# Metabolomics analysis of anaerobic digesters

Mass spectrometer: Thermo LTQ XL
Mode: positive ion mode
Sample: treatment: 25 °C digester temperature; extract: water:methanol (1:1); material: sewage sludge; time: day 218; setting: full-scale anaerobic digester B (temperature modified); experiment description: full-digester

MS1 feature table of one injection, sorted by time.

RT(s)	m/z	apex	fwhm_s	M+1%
134	268.110	1.1e4	7	-
135	168.065	1.1e4	35	-
136	287.116	3.5e4	16	-
136	111.066	1.3e4	5	-
137	79.989	3.6e5	7	-
137	60.044	2.3e5	15	-
137	268.096	1.5e4	8	-
139	252.100	1.9e4	20	-
140	112.895	8.8e3	18	-
140	268.110	1.9e4	9	-
140	274.268	8.0e3	5	-
140	81.044	7.6e3	67	-
141	252.105	7.4e4	6	-
141	252.114	4.6e4	13	-
141	252.102	4.0e4	11	-
141	81.988	1.1e4	7	-
141	274.281	1.0e4	9	-
142	145.097	2.5e4	21	-
142	252.097	1.9e4	18	-
142	252.225	1.1e4	27	-
142	252.091	9.6e3	12	-
143	252.122	2.0e4	23	-
143	252.094	1.3e4	24	-
143	118.086	8.6e3	5	-
144	60.044	2.5e5	5	2
144	300.201	3.4e4	58	-
145	79.989	3.8e5	5	1
145	128.070	7.7e3	22	-
146	64.015	2.4e5	11	-
147	137.042	1.6e4	8	-
147	252.127	8.5e3	9	-
148	287.116	4.3e4	11	-
148	254.113	1.8e4	31	-
148	251.993	1.0e4	27	-
149	79.989	3.8e5	6	-
149	252.128	8.5e3	16	-
150	537.215	1.5e4	28	-
150	252.118	2.6e4	7	-
150	268.124	8.1e3	12	-
151	59.060	2.2e5	5	-
153	137.058	9.9e3	23	-
154	252.114	6.8e4	6	-
154	252.104	5.9e4	7	-
154	252.115	5.1e4	12	-
154	268.098	4.4e4	25	-
154	137.043	3.5e4	11	-
154	252.102	3.4e4	12	-
154	252.166	1.0e4	25	-
154	415.325	8.7e3	45	-
155	60.044	2.5e5	11	-
155	59.060	2.3e5	5	-
155	268.096	3.0e4	20	-
155	137.042	2.3e4	30	-
155	268.090	1.4e4	14	-
155	283.175	1.1e4	9	-
155	252.051	9.8e3	20	-
156	270.111	1.3e4	28	-
156	252.125	8.9e3	27	-
157	64.015	2.6e5	9	-
158	80.947	1.0e4	5	-
158	268.167	1.0e4	16	-
159	269.101	4.4e4	37	-
160	60.044	2.7e5	6	-
160	148.096	3.9e4	17	-
160	111.066	1.9e4	31	-
160	266.088	9.6e3	30	-
160	137.037	9.1e3	13	-
160	137.068	7.9e3	8	-
161	79.989	4.4e5	5	-
161	404.142	2.1e4	10	-
161	286.120	1.3e4	12	-
161	300.053	8.1e3	16	-
161	496.420	7.7e3	27	-
161	60.044	2.7e5	6	-
161	83.060	2.3e4	10	-
161	81.988	2.0e4	22	-
161	283.175	1.2e4	72	-
161	272.258	1.0e4	26	-
162	252.115	2.8e4	7	-
162	388.147	2.6e4	21	-
162	268.041	9.0e3	18	-
163	268.110	4.8e4	24	-
163	224.114	1.7e4	20	-
163	274.266	1.5e4	5	-
163	112.896	1.0e4	18	-
164	88.075	1.8e5	32	-
165	59.060	2.5e5	12	-
166	159.027	1.4e4	16	-
166	454.346	1.0e4	16	-
168	273.084	3.0e4	27	-
168	274.267	1.4e4	20	-
168	268.118	1.3e4	27	-
168	430.043	8.1e3	26	-
170	142.016	3.3e4	46	-
170	137.049	2.3e4	17	-
170	137.058	1.4e4	16	-
170	154.072	1.0e4	20	-
170	391.284	8.2e3	7	-
171	60.044	3.2e5	12	-
171	64.015	3.0e5	13	-
171	59.060	2.7e5	12	-
171	88.075	1.9e5	7	-
171	101.071	4.5e4	34	-
171	195.098	1.2e4	38	-
171	81.988	2.5e4	11	-
171	553.209	1.6e4	37	-
171	118.086	1.4e4	5	-
172	175.001	4.9e4	25	-
172	268.098	3.6e4	17	-
173	138.042	3.0e4	30	-
174	148.096	3.4e4	15	-
174	96.921	1.3e4	12	-
175	268.111	3.4e4	29	-
175	81.988	2.8e4	11	-
175	168.933	1.1e4	12	-
175	268.092	1.1e4	4	-
175	166.974	1.0e4	16	-
175	80.948	8.7e3	16	-
175	286.107	7.5e3	37	-
176	199.180	1.1e4	11	-
177	143.081	8.3e3	61	-
178	64.015	2.9e5	7	-
178	165.109	7.4e3	67	-
179	272.100	6.7e4	35	-
179	287.116	4.7e4	30	13
179	137.042	2.7e4	5	-
180	60.044	3.0e5	10	-
180	137.065	3.9e4	27	-
180	136.059	1.5e4	17	-
180	270.111	8.5e3	10	-
180	137.053	8.2e3	9	-
181	59.060	2.4e5	6	-
181	252.115	9.7e3	14	-
182	114.091	8.5e3	9	-
182	287.116	4.2e4	4	-
183	88.075	2.1e5	15	-
183	136.999	8.2e3	81	-
183	137.038	8.0e3	18	-
184	83.060	2.8e4	31	-
185	144.982	9.5e4	74	-
186	137.058	1.2e4	24	-
186	165.113	1.2e4	7	-
186	112.895	8.6e3	22	-
186	127.072	7.5e3	14	-
187	111.066	2.1e4	28	-
187	118.086	1.6e4	58	-
188	81.988	2.1e4	12	-
189	60.044	3.0e5	10	-
189	96.921	1.1e4	32	-
189	356.041	8.7e3	23	-
190	291.048	3.6e4	40	-
190	140.081	1.4e4	26	-
193	88.075	2.1e5	6	-
193	217.154	1.0e4	19	-
194	60.044	2.9e5	6	-
194	421.168	8.6e3	32	-
195	69.044	1.2e5	40	-
195	101.071	4.8e4	18	-
196	288.117	7.8e3	12	-
197	253.093	8.8e4	37	-
197	275.074	7.4e3	28	-
198	300.052	7.8e3	6	-
198	184.928	7.5e3	25	-
199	60.044	3.3e5	6	-
200	287.116	6.2e4	21	-
201	64.015	4.0e5	13	-
201	274.267	1.5e4	11	-
201	152.959	7.9e3	11	-
201	468.389	7.7e3	54	-
202	60.044	3.2e5	6	-
202	203.139	1.3e4	44	-
203	330.336	1.3e4	42	-
204	105.042	1.2e4	18	-
204	311.146	9.8e3	15	-
204	80.948	7.8e3	10	-
205	88.075	2.4e5	6	-
206	59.060	2.6e5	17	-
206	344.228	2.9e4	46	17
206	81.988	3.0e4	15	-
206	286.108	8.0e3	10	-
207	83.060	2.6e4	15	-
207	114.091	1.5e4	9	-
207	81.044	8.3e3	29	-
208	276.280	1.5e4	54	-
209	74.096	3.8e4	78	-
210	181.028	1.2e4	6	-
211	60.044	3.4e5	11	-
211	88.075	2.5e5	7	-
211	377.145	2.8e4	36	-
211	111.066	2.6e4	48	-
211	558.435	1.5e4	23	-
211	213.054	1.2e4	13	-
211	168.068	8.3e3	30	-
212	64.015	3.9e5	11	3
212	287.116	5.5e4	24	-
212	290.268	4.6e4	91	-
214	99.055	1.1e4	33	-
215	144.982	9.1e4	23	-
215	83.060	2.5e4	36	-
215	182.948	1.8e4	4	-
